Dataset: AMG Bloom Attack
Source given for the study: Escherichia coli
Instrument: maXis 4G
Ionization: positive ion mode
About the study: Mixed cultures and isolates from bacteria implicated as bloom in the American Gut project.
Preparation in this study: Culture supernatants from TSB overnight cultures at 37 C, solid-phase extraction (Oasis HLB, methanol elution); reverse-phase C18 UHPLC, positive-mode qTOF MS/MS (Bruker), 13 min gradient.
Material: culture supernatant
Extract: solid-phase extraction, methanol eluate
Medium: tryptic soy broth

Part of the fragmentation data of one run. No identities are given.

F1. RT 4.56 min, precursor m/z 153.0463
STRONG, 20-100%: m/z 153.046
MEDIUM, 5-20%: m/z 94.035	122.040	123.047	135.043
WEAK, 0-5%: m/z 109.030	111.013	117.985	120.019	124.048	125.023	129.931	133.028	147.001

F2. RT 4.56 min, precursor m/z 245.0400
STRONG, 20-100%: m/z 120.037	245.042
MEDIUM, 5-20%: m/z 89.028	89.040	98.014	110.927	115.021	153.016	154.017	197.044	217.058	220.109	232.038	243.029

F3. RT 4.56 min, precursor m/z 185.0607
STRONG, 20-100%: m/z 86.064	185.061
MEDIUM, 5-20%: m/z 78.955	114.914	115.918	125.087	129.016	137.908	138.003	150.007	157.071	161.014	163.887	165.078

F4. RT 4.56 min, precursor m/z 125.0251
STRONG, 20-100%: m/z 125.025
MEDIUM, 5-20%: m/z 97.042	119.978
WEAK, 0-5%: m/z 107.021

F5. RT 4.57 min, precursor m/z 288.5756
STRONG, 20-100%: m/z 86.064	110.031	116.027	251.056
MEDIUM, 5-20%: m/z 84.048	111.033	161.049	167.023	177.029	178.073	182.039	200.064	224.079	268.988

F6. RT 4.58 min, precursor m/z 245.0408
STRONG, 20-100%: m/z 120.034	179.045	181.032	245.043
MEDIUM, 5-20%: m/z 111.047	123.996	131.038	136.977	138.016	167.998	207.073	210.853	218.022	219.035

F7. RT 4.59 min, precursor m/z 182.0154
STRONG, 20-100%: m/z 155.064	164.013	182.014
MEDIUM, 5-20%: m/z 81.014	83.059	98.937	123.046	138.008	147.051	153.077	154.988	163.023	163.088	168.997

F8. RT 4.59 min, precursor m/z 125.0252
STRONG, 20-100%: m/z 125.025
MEDIUM, 5-20%: m/z 84.929	95.032	102.911	102.934
WEAK, 0-5%: m/z 96.039

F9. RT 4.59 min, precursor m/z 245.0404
STRONG, 20-100%: m/z 98.025	120.036	125.022
MEDIUM, 5-20%: m/z 84.013	84.049	86.027	102.056	109.042	130.944	144.032	154.023	218.087	224.005	230.023

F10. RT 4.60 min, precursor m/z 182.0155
STRONG, 20-100%: m/z 164.011	182.015
MEDIUM, 5-20%: m/z 86.062	97.037	110.032	138.014	139.031	151.032	155.062	155.941	156.082	163.007	163.087	165.044

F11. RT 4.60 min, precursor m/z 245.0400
STRONG, 20-100%: m/z 120.036	154.017	245.039
MEDIUM, 5-20%: m/z 84.054	125.030	140.031	152.987	153.013	154.866	155.015	166.111	181.033	202.014	243.022

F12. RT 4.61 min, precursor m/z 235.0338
STRONG, 20-100%: m/z 235.034
MEDIUM, 5-20%: m/z 86.924	91.021	93.031	98.027	107.008	110.032	120.043	133.012	145.009	147.000	149.019	176.011	207.031

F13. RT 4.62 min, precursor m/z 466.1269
STRONG, 20-100%: m/z 325.158
MEDIUM, 5-20%: m/z 215.986	294.173	326.161
WEAK, 0-5%: m/z 154.954	197.058	251.148

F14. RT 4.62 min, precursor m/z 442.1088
STRONG, 20-100%: m/z 230.032	231.034	244.040
MEDIUM, 5-20%: m/z 84.048	116.032	129.028	133.013	173.063	213.086	294.978	329.070	337.038	353.415	414.002

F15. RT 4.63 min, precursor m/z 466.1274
STRONG, 20-100%: m/z 325.158
MEDIUM, 5-20%: m/z 215.984	294.174	326.162	466.126
WEAK, 0-5%: m/z 251.148	295.181

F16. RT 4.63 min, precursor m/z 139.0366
STRONG, 20-100%: m/z 121.032	139.036
MEDIUM, 5-20%: m/z 109.039
WEAK, 0-5%: m/z 94.031	95.027	96.981	108.027	111.054	115.920	122.034	136.982

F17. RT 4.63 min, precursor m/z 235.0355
STRONG, 20-100%: m/z 110.026	166.001	179.041	235.035
MEDIUM, 5-20%: m/z 93.011	135.042	143.993	148.991	178.023	190.019	203.030	212.044	220.018	222.041

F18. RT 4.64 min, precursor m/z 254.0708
STRONG, 20-100%: m/z 125.026	195.042	254.070
MEDIUM, 5-20%: m/z 83.055	88.044	110.032	120.041	135.072	163.084	167.054	194.057	212.070	218.043	235.032

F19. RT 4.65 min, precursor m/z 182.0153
STRONG, 20-100%: m/z 127.077	182.018
MEDIUM, 5-20%: m/z 85.046	110.029	116.031	121.032	127.005	138.013	139.034	153.042	155.063	156.082	158.039	164.014

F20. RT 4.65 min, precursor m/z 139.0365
STRONG, 20-100%: m/z 121.032	139.037
MEDIUM, 5-20%: m/z 109.037
WEAK, 0-5%: m/z 94.017	108.028	120.001	126.921

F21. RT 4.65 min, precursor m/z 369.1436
STRONG, 20-100%: m/z 87.024	88.008	133.013	352.124
MEDIUM, 5-20%: m/z 83.053	115.994	121.057	134.017	135.066	237.140	324.138	353.131	369.145
WEAK, 0-5%: m/z 219.130

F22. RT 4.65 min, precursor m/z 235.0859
STRONG, 20-100%: m/z 84.048	110.029	135.000	144.946	149.087	156.018	164.050	175.924	176.022	183.081	189.028	194.012	219.001	224.007

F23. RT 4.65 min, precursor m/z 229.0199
STRONG, 20-100%: m/z 141.049	153.047	181.031	181.884	211.031	229.019
MEDIUM, 5-20%: m/z 84.052	105.034	106.031	116.028	117.033	155.011	175.906	186.886

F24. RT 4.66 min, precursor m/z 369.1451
STRONG, 20-100%: m/z 87.023	88.007	133.013	352.126
MEDIUM, 5-20%: m/z 115.990	134.014	237.138	324.138	353.126

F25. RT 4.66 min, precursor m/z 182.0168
STRONG, 20-100%: m/z 85.044	98.948	153.083	182.015
MEDIUM, 5-20%: m/z 94.032	95.057	101.033	111.931	117.904	118.022	121.032	138.029	139.036	156.076

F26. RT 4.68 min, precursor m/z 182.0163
STRONG, 20-100%: m/z 182.017
MEDIUM, 5-20%: m/z 85.071	103.991	111.053	127.076	135.046	138.051	140.015	153.081	155.064	156.082	164.011	165.021
WEAK, 0-5%: m/z 94.017

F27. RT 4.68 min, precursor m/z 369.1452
STRONG, 20-100%: m/z 88.005	133.014	237.142
MEDIUM, 5-20%: m/z 85.073	87.023	95.052	98.973	152.002	214.012	236.021	277.024	303.018	305.032	320.977

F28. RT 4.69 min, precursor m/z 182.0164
STRONG, 20-100%: m/z 153.084	164.012	182.018
MEDIUM, 5-20%: m/z 98.946	109.044	111.048	112.072	134.003	148.996	152.036	153.055	155.064	163.023	165.014

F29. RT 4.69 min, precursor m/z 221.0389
STRONG, 20-100%: m/z 86.065	161.037	164.997	166.000	221.039
MEDIUM, 5-20%: m/z 119.038	131.045	134.894	136.004	137.008	138.013	196.069	208.005	208.026

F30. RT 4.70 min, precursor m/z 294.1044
STRONG, 20-100%: m/z 161.044	179.043	203.036	221.037
MEDIUM, 5-20%: m/z 95.022	137.006	138.011	152.014	175.056	188.997	189.013	207.009	221.182	265.041

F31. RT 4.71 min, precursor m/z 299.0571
STRONG, 20-100%: m/z 299.060
MEDIUM, 5-20%: m/z 81.013	85.071	113.020	123.078	136.028	150.058	175.075	187.059	211.068	253.100	282.173	290.060	294.986

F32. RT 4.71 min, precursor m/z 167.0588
STRONG, 20-100%: m/z 122.042	137.061	139.076	167.060
MEDIUM, 5-20%: m/z 84.929	85.933	97.032	111.011	120.037	123.044	124.051	138.027	140.077	144.910

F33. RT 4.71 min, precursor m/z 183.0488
STRONG, 20-100%: m/z 86.063	104.995	140.019	155.061	164.013	165.050	183.046
MEDIUM, 5-20%: m/z 95.024	112.023	113.031	156.019	163.006	168.995	178.964

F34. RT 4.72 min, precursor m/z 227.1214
STRONG, 20-100%: m/z 83.054	85.069	97.030	97.066	109.062	111.042	111.077	125.052	135.070	181.036	191.115	209.118	210.122	211.034

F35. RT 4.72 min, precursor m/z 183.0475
STRONG, 20-100%: m/z 81.040	86.066	109.038	110.028	116.028	126.987	129.022	146.938	155.064	156.072	156.083	165.041	169.000	180.861

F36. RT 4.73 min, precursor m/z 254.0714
STRONG, 20-100%: m/z 195.045	231.009	254.072
MEDIUM, 5-20%: m/z 83.054	86.064	110.031	119.041	121.058	125.055	166.074	197.061	210.062	213.008	218.038

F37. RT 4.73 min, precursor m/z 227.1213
STRONG, 20-100%: m/z 81.040	83.056	111.041	121.059	125.050	135.066	139.066	141.051	149.075	153.073	181.035	191.113	209.121	211.035

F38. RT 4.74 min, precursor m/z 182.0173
STRONG, 20-100%: m/z 182.017
MEDIUM, 5-20%: m/z 91.022	97.027	99.898	112.036	122.011	127.076	132.021	135.049	136.023	149.993	153.084	163.013	164.012

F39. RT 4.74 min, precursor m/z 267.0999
STRONG, 20-100%: m/z 86.071	110.039	120.039	130.042	130.060	134.005	136.026	148.957	159.960	205.049	211.070	245.019	249.064	254.999

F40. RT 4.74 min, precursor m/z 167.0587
STRONG, 20-100%: m/z 120.038	167.058
MEDIUM, 5-20%: m/z 84.929	93.000	100.040	102.913	103.017	121.040	125.028	135.050	137.058	139.039	149.009	161.948

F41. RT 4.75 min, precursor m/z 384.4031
STRONG, 20-100%: m/z 101.034	110.032	155.037	183.087	217.042	266.033	270.724	296.058	315.045	363.053
MEDIUM, 5-20%: m/z 84.013	215.064	314.058	349.059

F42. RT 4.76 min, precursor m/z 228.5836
STRONG, 20-100%: m/z 84.050	86.066	105.034	116.028	129.056	183.086	211.035
MEDIUM, 5-20%: m/z 101.070	103.018	157.076	175.060	181.035	183.049	227.064

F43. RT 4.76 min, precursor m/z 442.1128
STRONG, 20-100%: m/z 230.033	244.044
MEDIUM, 5-20%: m/z 185.099	231.036
WEAK, 0-5%: m/z 86.066	213.012	213.085

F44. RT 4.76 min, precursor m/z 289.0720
STRONG, 20-100%: m/z 84.050	86.067	101.071	110.031	116.031	129.055	136.027	182.017	183.084	279.039	282.087
MEDIUM, 5-20%: m/z 164.998	181.069	251.066

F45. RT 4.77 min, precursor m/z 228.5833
STRONG, 20-100%: m/z 84.050	86.065	105.032	116.029	129.055	157.081	181.032
MEDIUM, 5-20%: m/z 85.054	117.032	125.026	128.029	183.050	183.087	197.096

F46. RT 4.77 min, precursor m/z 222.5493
STRONG, 20-100%: m/z 84.014	86.067	107.012	115.047	120.038	129.052	130.006	173.065	175.027	185.100	201.055	207.075	213.084	221.037

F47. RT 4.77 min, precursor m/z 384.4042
STRONG, 20-100%: m/z 86.066	101.035	110.032	155.040	183.086	207.052	217.041	235.036	249.013	259.043	266.033	296.061	315.042	363.052

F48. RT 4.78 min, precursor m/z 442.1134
STRONG, 20-100%: m/z 230.034	244.044
MEDIUM, 5-20%: m/z 185.100	231.037
WEAK, 0-5%: m/z 86.065

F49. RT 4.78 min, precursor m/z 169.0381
STRONG, 20-100%: m/z 169.037
MEDIUM, 5-20%: m/z 84.928	98.026	113.069	123.046
WEAK, 0-5%: m/z 98.010	108.006	121.033	121.063	135.045	137.017	145.040	146.933	152.061

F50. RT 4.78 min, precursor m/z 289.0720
STRONG, 20-100%: m/z 84.050	86.068	110.033	116.029	129.057	136.027	138.017	181.070	182.014	183.085	223.080	251.067	279.036	281.108

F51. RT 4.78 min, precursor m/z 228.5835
STRONG, 20-100%: m/z 84.051	86.066	105.033	116.030	129.053	141.052	157.080	181.030	211.032	211.070
MEDIUM, 5-20%: m/z 103.018	154.109	197.093	209.019

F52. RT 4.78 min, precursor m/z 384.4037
STRONG, 20-100%: m/z 84.015	101.033	110.031	155.037	235.039	249.012	296.057	315.042	363.052
MEDIUM, 5-20%: m/z 86.065	133.017	217.024	217.040	266.033

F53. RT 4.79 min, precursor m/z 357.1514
STRONG, 20-100%: m/z 87.024	88.009	133.014	225.143	340.131
MEDIUM, 5-20%: m/z 84.051	86.066	95.048	134.014	199.115	226.149	242.164	341.133
WEAK, 0-5%: m/z 243.169

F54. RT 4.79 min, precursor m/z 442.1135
STRONG, 20-100%: m/z 230.035	244.045
MEDIUM, 5-20%: m/z 86.064	133.014	185.101	213.011	213.087	231.037	245.048

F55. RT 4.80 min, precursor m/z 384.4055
STRONG, 20-100%: m/z 84.016	110.031	130.019	133.019	134.022	155.040	183.084	207.053	215.067	217.043	235.039	296.071	315.048	363.055

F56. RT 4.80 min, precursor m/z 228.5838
STRONG, 20-100%: m/z 84.050	86.065	105.031	116.031	125.024	141.057	181.036	211.033
MEDIUM, 5-20%: m/z 83.062	85.009	96.049	157.077	182.088	187.895

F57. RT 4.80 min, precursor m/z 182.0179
STRONG, 20-100%: m/z 127.079	153.087	155.062	182.018
MEDIUM, 5-20%: m/z 123.023	124.032	127.003	136.064	138.043	140.019	140.032	164.016	165.019	165.043

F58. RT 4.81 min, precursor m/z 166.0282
STRONG, 20-100%: m/z 84.929	120.038	123.048	166.027
MEDIUM, 5-20%: m/z 105.984	121.036	131.009	135.049	136.057	138.064	140.038	147.038	149.056	154.919

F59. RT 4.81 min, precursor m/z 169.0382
STRONG, 20-100%: m/z 169.038
MEDIUM, 5-20%: m/z 81.006	86.066	98.024	107.021	121.034	124.054	128.018	141.053	142.050	151.034
WEAK, 0-5%: m/z 124.032	125.009

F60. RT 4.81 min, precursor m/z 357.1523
STRONG, 20-100%: m/z 86.065	87.025	115.995	133.017	199.113	225.138	229.076	242.164	340.135
MEDIUM, 5-20%: m/z 97.998	132.032	147.059	238.968	340.170
